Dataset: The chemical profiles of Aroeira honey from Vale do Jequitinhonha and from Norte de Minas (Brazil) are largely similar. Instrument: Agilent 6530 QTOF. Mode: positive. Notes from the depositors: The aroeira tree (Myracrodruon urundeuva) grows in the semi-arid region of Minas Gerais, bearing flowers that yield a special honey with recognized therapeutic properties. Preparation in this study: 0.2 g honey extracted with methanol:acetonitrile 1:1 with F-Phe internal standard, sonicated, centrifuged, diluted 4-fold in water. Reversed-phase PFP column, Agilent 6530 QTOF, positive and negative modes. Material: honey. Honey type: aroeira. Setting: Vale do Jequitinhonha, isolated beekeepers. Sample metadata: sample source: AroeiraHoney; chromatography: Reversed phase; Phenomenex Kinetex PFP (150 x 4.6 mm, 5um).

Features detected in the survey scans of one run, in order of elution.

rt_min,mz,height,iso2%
2.48,311.074,3.0e3,-
2.48,307.012,2.6e3,-
2.48,141.056,2.1e3,-
2.48,196.062,2.0e3,-
2.48,797.233,1.7e3,-
2.48,125.062,1.7e3,-
2.48,167.071,1.5e3,-
2.48,173.044,1.3e3,-
2.48,103.055,1.2e3,-
2.48,379.033,1.1e3,-
2.48,197.045,1.1e3,-
2.48,380.154,1.0e3,-
2.48,186.077,3.5e3,-
2.48,153.055,3.4e3,-
2.48,119.049,3.1e3,-
2.48,121.029,2.8e3,-
2.48,113.024,2.7e3,-
2.48,208.062,2.7e3,-
2.48,649.219,2.7e3,-
2.48,361.080,2.5e3,-
2.48,226.080,2.4e3,-
2.48,121.060,2.1e3,-
2.48,919.295,2.1e3,-
2.48,414.162,2.0e3,-
2.48,369.118,2.0e3,-
2.48,120.066,1.9e3,-
2.48,351.107,1.8e3,-
2.48,630.225,1.7e3,-
2.48,396.152,1.5e3,-
2.48,344.089,1.3e3,-
2.48,479.047,1.3e3,-
2.48,236.112,1.2e3,-
2.48,450.162,1.2e3,-
2.48,179.034,1.1e3,-
2.48,463.068,1.1e3,-
2.48,263.124,9.2e2,-
2.49,195.066,3.4e3,-
2.49,117.056,2.8e3,-
2.49,243.089,2.5e3,-
2.49,901.282,2.5e3,-
2.49,729.246,2.4e3,-
2.49,121.064,2.2e3,-
2.49,405.140,2.2e3,-
2.49,217.051,2.1e3,-
2.49,613.195,1.9e3,-
2.49,213.082,1.6e3,-
2.49,1063.336,1.6e3,-
2.49,159.077,1.5e3,-
2.49,157.050,1.3e3,-
2.49,382.137,1.2e3,-
2.49,455.117,1.1e3,-
2.49,631.215,9.8e2,-
2.49,202.072,9.6e2,-
2.49,453.093,9.2e2,-
2.50,161.063,3.6e3,-
2.50,403.125,3.3e3,-
2.50,559.166,2.9e3,-
2.50,179.071,2.6e3,-
2.50,337.110,2.3e3,-
2.50,218.102,2.2e3,-
2.50,187.060,1.9e3,-
2.50,565.178,1.7e3,-
2.50,166.057,1.7e3,-
2.50,105.072,1.5e3,-
2.50,132.102,1.5e3,-
2.50,811.271,1.2e3,-
2.50,333.094,1.2e3,-
2.50,542.155,1.1e3,-
2.51,228.087,1.8e3,-
2.51,133.064,1.6e3,-
2.51,565.173,1.3e3,-
2.51,112.047,1.1e3,-
2.51,721.218,1.1e3,-
2.52,421.136,1.8e3,-
2.52,453.169,1.7e3,-
2.52,703.204,1.5e3,-
2.53,296.134,2.0e3,-
2.53,100.077,1.3e3,-
2.53,312.234,9.3e2,-
2.54,1319.412,2.7e3,51
2.54,828.297,1.4e3,-
2.54,1643.518,1.1e3,-
2.54,162.112,1.6e3,-
2.54,320.145,1.1e3,-
2.54,1244.381,9.5e2,-
2.55,653.190,2.0e3,-
2.55,444.172,1.7e3,-
2.55,667.248,1.6e3,-
2.55,920.280,1.3e3,-
2.55,259.042,1.2e3,-
2.55,1406.428,1.0e3,-
2.55,1163.351,9.3e2,-
2.56,338.156,2.1e3,-
2.56,306.121,1.9e3,-
2.56,1172.358,1.7e3,-
2.56,596.178,1.6e3,-
2.56,1082.331,1.6e3,-
2.56,1091.335,1.5e3,-
2.56,1176.373,1.2e3,-
2.56,302.134,1.1e3,-
